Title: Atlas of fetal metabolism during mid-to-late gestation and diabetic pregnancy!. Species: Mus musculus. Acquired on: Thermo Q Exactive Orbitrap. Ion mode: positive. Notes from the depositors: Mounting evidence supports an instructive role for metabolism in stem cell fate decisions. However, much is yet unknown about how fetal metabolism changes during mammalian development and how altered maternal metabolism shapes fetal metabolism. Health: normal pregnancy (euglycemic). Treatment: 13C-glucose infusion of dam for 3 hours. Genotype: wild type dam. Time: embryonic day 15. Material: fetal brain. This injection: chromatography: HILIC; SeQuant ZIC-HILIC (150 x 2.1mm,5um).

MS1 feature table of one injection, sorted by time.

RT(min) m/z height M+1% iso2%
9.53 725.923 3.2e4 - -
9.53 538.082 3.2e4 - -
9.53 912.002 3.1e4 - -
9.53 596.060 2.9e4 - -
9.53 386.046 2.3e4 - -
9.53 589.008 2.1e4 - -
9.53 681.210 2.1e4 - -
9.53 828.421 1.7e4 - -
9.53 425.044 1.7e4 - -
9.53 719.088 1.6e4 - -
9.53 97.028 1.5e4 - -
9.53 654.183 1.2e4 - -
9.53 226.107 1.2e4 - -
9.53 747.906 1.1e4 - -
9.53 235.168 9.9e3 - -
9.53 84.081 9.7e3 - -
9.59 525.028 2.4e5 15 5
9.59 212.012 1.7e5 - -
9.59 178.053 1.2e5 - -
9.59 710.076 8.6e4 - -
9.59 136.061 8.5e4 - -
9.59 546.997 7.8e4 27 17
9.59 627.946 7.5e4 28 28
9.59 228.195 6.3e4 - -
9.59 179.057 6.3e4 - -
9.59 180.044 4.6e4 - -
9.59 586.974 4.0e4 - -
9.59 426.990 3.8e4 - -
9.59 212.078 3.6e4 - -
9.59 750.067 3.5e4 - -
9.59 180.060 3.2e4 - -
9.59 567.967 2.4e4 - -
9.59 152.056 2.4e4 - -
9.59 596.184 2.4e4 - -
9.59 513.018 2.2e4 - -
9.59 136.051 1.8e4 - -
9.59 649.928 1.7e4 - -
9.59 545.947 1.6e4 - -
9.59 128.070 1.5e4 - -
9.59 270.180 1.1e4 - -
9.59 201.112 1.1e4 - -
9.64 319.112 1.6e5 - -
9.64 212.179 1.0e5 - -
9.64 281.073 8.3e4 - -
9.64 768.030 5.3e4 - -
9.64 145.097 3.1e4 - -
9.64 235.117 3.1e4 - -
9.64 207.005 3.0e4 - -
9.64 127.039 3.0e4 - -
9.64 274.013 2.2e4 - -
9.64 417.160 2.1e4 - -
9.64 680.924 2.0e4 - -
9.64 98.984 1.9e4 - -
9.64 772.039 1.6e4 - -
9.64 195.977 1.3e4 - -
9.64 258.662 1.2e4 - -
9.64 250.180 1.1e4 - -
9.64 384.219 1.0e4 - -
9.69 225.015 2.0e5 18 13
9.69 283.018 1.4e5 - -
9.69 284.083 1.0e5 - -
9.69 621.442 9.8e4 - -
9.69 621.567 6.1e4 - -
9.69 267.056 5.4e4 - -
9.69 262.138 4.8e4 - -
9.69 551.951 4.5e4 - -
9.69 462.192 4.4e4 - -
9.69 97.991 3.8e4 - -
9.69 231.036 3.1e4 - -
9.69 484.275 2.9e4 - -
9.69 282.076 2.9e4 - -
9.69 790.006 2.5e4 - -
9.69 503.102 2.3e4 - -
9.69 228.025 2.3e4 - -
9.69 521.065 2.2e4 - -
9.69 249.046 2.2e4 - -
9.69 472.123 2.1e4 - -
9.69 285.025 2.0e4 - -
9.69 286.028 1.5e4 - -
9.69 681.353 1.5e4 - -
9.69 245.032 1.4e4 - -
9.69 157.028 1.4e4 - -
9.69 104.072 9.9e3 - -
9.75 277.102 1.2e5 - -
9.75 290.145 9.8e4 - -
9.75 265.055 6.6e4 - -
9.75 709.789 6.1e4 - -
9.75 386.230 5.1e4 - -
9.75 744.080 4.5e4 - -
9.75 221.149 3.5e4 - -
9.75 289.038 1.7e4 - -
9.75 175.082 1.6e4 - -
9.75 213.131 1.4e4 - -
9.75 206.102 1.2e4 - -
9.75 195.065 9.8e3 - -
9.80 276.154 1.1e5 - -
9.80 304.160 8.2e4 - -
9.80 409.066 2.4e4 - -
9.80 827.920 2.2e4 108 -
9.80 280.262 1.1e4 - -
9.80 118.072 1.0e4 - -
9.85 305.037 8.7e4 - -
9.85 812.091 5.1e4 - -
9.85 304.951 5.1e4 - -
9.85 834.066 3.5e4 - -
9.85 565.126 2.9e4 - -
9.85 569.144 1.6e4 - -
9.85 175.152 1.5e4 - -
9.85 360.149 1.2e4 - -
9.85 284.196 1.1e4 - -
9.91 336.139 2.2e5 14 -
9.91 626.213 1.8e5 23 -
9.91 287.086 1.6e5 11 -
9.91 647.142 1.4e5 30 -
9.91 70.129 1.4e5 - -
9.91 516.184 1.3e5 25 -
9.91 488.162 1.3e5 20 -
9.91 350.154 1.2e5 - -
9.91 322.123 9.4e4 - -
9.91 263.086 9.2e4 - -
9.91 612.179 8.9e4 - -
9.91 424.154 8.0e4 - -
9.91 158.044 6.4e4 - -
9.91 446.115 5.6e4 - -
9.91 547.163 5.5e4 - -
9.91 150.067 3.8e4 - -
9.91 447.037 3.3e4 - -
9.91 394.144 3.3e4 - -
9.91 269.076 3.0e4 - -
9.91 76.273 2.7e4 - -
9.91 241.081 2.4e4 - -
9.91 175.169 2.4e4 - -
9.91 460.166 1.9e4 - -
9.91 452.149 1.7e4 - -
9.91 451.165 1.5e4 - -
9.91 384.070 1.4e4 - -
9.91 454.159 1.3e4 - -
9.91 645.128 1.2e4 - -
9.91 117.066 1.2e4 - -
9.91 202.107 1.0e4 - -
9.96 404.024 2.2e5 9 -
9.96 290.097 1.2e5 - -
9.96 192.050 1.0e5 - -
9.96 212.064 7.8e4 - -
9.96 349.061 5.0e4 - -
9.96 187.000 3.4e4 - -
9.96 342.201 2.7e4 - -
9.96 426.006 2.4e4 - -
9.96 204.026 1.8e4 - -
9.96 171.137 1.8e4 - -
9.96 395.085 1.3e4 - -
9.96 186.112 1.0e4 - -
9.96 354.283 8.7e3 - -
10.02 366.149 1.7e5 15 -
10.02 212.177 1.1e5 - -
10.02 554.140 3.7e4 - -
10.02 340.079 3.6e4 - -
10.02 288.978 1.2e4 - -
10.02 394.188 1.1e4 - -
10.07 212.061 1.6e5 - -
10.07 238.037 1.3e5 - -
10.07 613.177 8.8e4 - -
10.07 291.081 8.3e4 - -
10.07 74.097 3.9e4 - -
10.07 917.246 3.7e4 - -
10.07 709.646 3.5e4 - -
10.07 313.063 2.8e4 - -
10.07 621.066 2.7e4 - -
10.07 184.101 1.9e4 - -
10.07 201.112 1.4e4 - -
10.07 185.070 1.2e4 - -
10.07 415.209 1.0e4 - -
10.07 317.153 9.7e3 - -
10.07 173.117 9.5e3 - -
10.13 308.081 2.4e5 26 -
10.13 147.112 1.2e5 - -
10.13 669.076 1.0e5 50 62
10.13 399.143 8.4e4 - -
10.13 617.154 4.8e4 - -
10.13 919.231 3.9e4 84 -
10.13 257.148 3.6e4 - -
10.13 710.505 3.0e4 - -
10.13 237.195 3.0e4 - -
10.13 153.288 1.9e4 - -
10.13 754.174 1.7e4 - -
10.13 89.108 1.6e4 - -
10.13 84.044 1.6e4 - -
10.13 283.281 1.4e4 - -
10.13 118.051 1.1e4 - -
10.13 170.128 1.0e4 - -
10.13 277.198 9.4e3 - -
10.18 309.164 1.8e5 18 -
10.18 250.050 1.2e5 7 -
10.18 537.097 6.3e4 - -
10.18 382.199 6.0e4 - -
10.18 146.165 6.0e4 - -
10.18 651.110 5.7e4 34 -
10.18 613.197 4.8e4 - -
10.18 824.244 4.2e4 35 -
10.18 484.115 3.2e4 - -
10.18 930.723 3.1e4 100 -
10.18 320.108 3.0e4 - -
10.18 70.571 2.6e4 - -
10.18 828.086 2.1e4 - -
10.18 680.924 1.9e4 - -
10.18 537.599 1.9e4 - -
10.18 284.052 1.8e4 - -
10.18 439.209 1.4e4 - -
10.18 980.210 1.3e4 - -
10.18 99.055 1.1e4 - -
10.18 330.201 1.1e4 - -
10.18 93.065 1.1e4 - -
10.18 242.157 1.1e4 - -
10.18 81.045 9.8e3 - -
10.24 212.013 1.5e5 6 -
10.24 104.079 1.4e5 7 -
10.24 79.022 1.2e5 - -
10.24 277.102 9.0e4 - -
10.24 188.115 8.9e4 - -
10.24 590.087 7.6e4 - -
10.24 104.103 6.2e4 - -
10.24 746.095 5.8e4 31 -
10.24 355.017 5.0e4 - -
10.24 104.134 4.7e4 - -
10.24 657.122 4.0e4 30 -
10.24 372.044 2.4e4 - -
10.24 316.161 2.2e4 - -
10.24 246.133 2.1e4 - -
10.24 104.043 2.0e4 - -
10.24 203.118 1.7e4 - -
10.24 171.053 1.3e4 - -
10.24 240.170 1.1e4 - -
10.24 274.175 1.0e4 - -
10.29 273.147 1.3e5 - -
10.29 301.151 6.3e4 - -
10.29 612.125 5.8e4 - -
10.29 375.222 4.8e4 - -
10.29 204.147 3.3e4 - -
10.29 556.135 3.2e4 - -
10.29 212.053 2.9e4 - -
10.29 300.191 2.4e4 - -
10.29 474.174 1.8e4 - -
10.29 749.078 1.8e4 - -
10.29 218.149 1.7e4 - -
10.29 755.091 1.5e4 - -
10.29 306.092 1.2e4 - -
10.35 104.079 1.8e5 6 -
10.35 711.124 1.7e5 29 17
10.35 733.105 7.8e4 27 -
10.35 245.076 4.8e4 - -
10.35 104.114 3.1e4 - -
10.35 206.152 3.1e4 - -
10.35 104.101 3.1e4 - -
10.35 148.096 2.1e4 - -
10.40 104.119 1.8e5 6 13
10.40 104.111 1.6e5 - -
10.40 104.094 1.4e5 - -
10.40 248.075 9.3e4 - -
10.40 104.122 5.9e4 - -
10.40 104.093 5.8e4 - -
10.40 104.112 5.8e4 - -
10.40 249.071 5.4e4 - -
10.40 106.111 3.9e4 - -
10.40 104.113 3.3e4 - -
10.40 285.068 1.8e4 - -
10.40 244.023 1.7e4 - -
10.40 224.978 1.6e4 - -
10.40 270.057 1.0e4 - -
10.40 148.113 8.4e3 - -
10.46 104.096 1.8e5 - -
10.46 104.135 1.6e5 - -
10.46 142.938 9.0e4 - -
10.46 137.983 4.1e4 - -
10.46 105.113 3.8e4 - -
10.46 262.887 2.5e4 - -
10.46 257.931 2.5e4 - -
10.46 104.081 2.4e4 - -
10.46 176.961 2.4e4 - -
10.46 164.920 2.3e4 - -
10.46 198.943 2.0e4 - -
10.46 397.101 1.7e4 - -
10.46 158.912 1.7e4 - -
10.46 529.983 1.4e4 - -
10.46 260.000 1.4e4 - -
10.46 193.988 1.3e4 - -
10.46 202.997 1.1e4 - -
10.46 340.027 9.2e3 - -
10.46 184.046 7.1e3 - -
10.52 104.078 1.3e5 - -
10.52 212.011 7.2e4 - -
10.52 250.037 3.7e4 - -
10.52 104.099 2.2e4 - -
10.52 338.029 1.0e4 - -
10.52 204.086 6.2e3 - -
10.58 117.102 4.9e4 - -
10.58 104.137 3.9e4 - -
10.58 621.941 1.4e4 - -
10.58 104.082 1.1e4 - -
10.58 308.071 7.0e3 - -
10.63 484.974 1.2e5 14 -
10.63 547.970 9.2e4 27 18
10.63 506.957 8.3e4 12 -
10.63 523.970 6.4e4 21 -
10.63 265.111 6.1e4 13 -
10.63 466.012 4.2e4 - -
10.63 506.942 3.6e4 30 -
10.63 243.137 2.0e4 - -
10.63 563.947 1.5e4 - -
10.63 264.053 1.3e4 - -
10.63 569.951 1.3e4 - -
10.63 541.980 1.2e4 - -
10.63 310.007 1.2e4 - -
10.63 505.010 1.2e4 - -
10.63 626.900 1.1e4 - -
10.63 192.050 9.3e3 - -
10.63 487.994 8.9e3 - -
10.63 152.056 8.2e3 - -
10.63 200.127 6.2e3 - -
10.69 211.064 1.0e5 - -
10.69 212.068 9.6e4 - -
10.69 213.070 3.6e4 - -
10.69 296.096 2.8e4 - -
10.69 193.034 2.7e4 - -
10.69 564.996 2.2e4 - -
10.69 224.076 1.9e4 - -
10.69 524.954 1.7e4 - -
10.69 214.074 1.4e4 - -
10.69 561.967 9.3e3 - -
10.69 384.219 7.0e3 - -
10.69 353.205 5.4e3 - -
10.75 216.019 2.3e5 - -
10.75 230.989 1.2e5 - -
10.75 218.025 8.5e4 - -
10.75 297.056 6.9e4 - -
10.75 205.129 6.7e4 - -
10.75 264.070 6.3e4 - -
10.75 232.996 4.2e4 - -
10.75 231.992 4.1e4 - -
10.75 368.040 3.9e4 - -
10.75 606.082 3.5e4 58 -
10.75 219.029 3.3e4 - -
10.75 286.052 2.9e4 - -
10.75 298.059 2.9e4 - -
10.75 256.029 2.8e4 - -
10.75 299.062 2.6e4 - -
10.75 212.137 2.5e4 - -
10.75 385.066 2.0e4 - -
10.75 528.939 1.8e4 - -
10.75 608.089 1.5e4 - -
10.75 147.028 1.5e4 - -
10.75 274.039 1.3e4 - -
10.75 300.065 1.2e4 - -
10.75 233.999 1.2e4 - -
10.75 238.001 1.2e4 - -
10.75 258.036 1.1e4 - -
10.75 257.032 1.0e4 - -
10.75 92.071 1.0e4 - -
10.75 299.053 8.3e3 - -
10.75 118.051 8.1e3 - -
10.75 104.075 8.0e3 - -
10.80 236.997 4.0e4 - -
10.80 239.004 1.4e4 - -
10.80 390.021 1.4e4 - -
10.86 406.144 5.8e4 - -
10.86 278.011 1.6e4 - -
10.86 270.180 1.2e4 - -
10.86 171.088 9.1e3 - -
10.86 215.163 7.5e3 - -
10.86 180.101 6.7e3 - -
10.92 341.002 5.5e4 25 17
10.92 189.130 3.1e4 - -
10.92 322.991 1.8e4 - -
10.92 344.012 1.2e4 - -
10.92 347.022 1.2e4 - -
10.92 214.179 5.7e3 - -
10.98 483.990 1.1e5 12 -
10.98 298.186 9.1e4 16 -
10.98 212.175 6.8e4 - -
10.98 505.956 2.4e4 - -
10.98 340.062 2.3e4 - -
10.98 212.119 1.9e4 - -
10.98 527.032 1.7e4 - -
10.98 505.973 1.5e4 - -
10.98 240.924 1.2e4 - -
10.98 527.939 1.1e4 - -
10.98 522.986 1.1e4 - -
10.98 202.143 8.0e3 - -
10.98 118.120 7.0e3 - -
11.03 306.092 2.0e5 11 -
11.03 328.074 9.8e4 - -
11.03 306.074 8.9e4 - -
11.03 175.144 5.4e4 - -
11.03 212.058 5.3e4 - -
11.03 372.034 4.8e4 - -
11.03 213.094 4.4e4 - -
11.03 103.087 3.9e4 - -
11.03 189.168 2.5e4 - -
11.03 190.156 2.3e4 - -
11.03 402.225 1.8e4 - -
11.03 344.048 1.8e4 - -
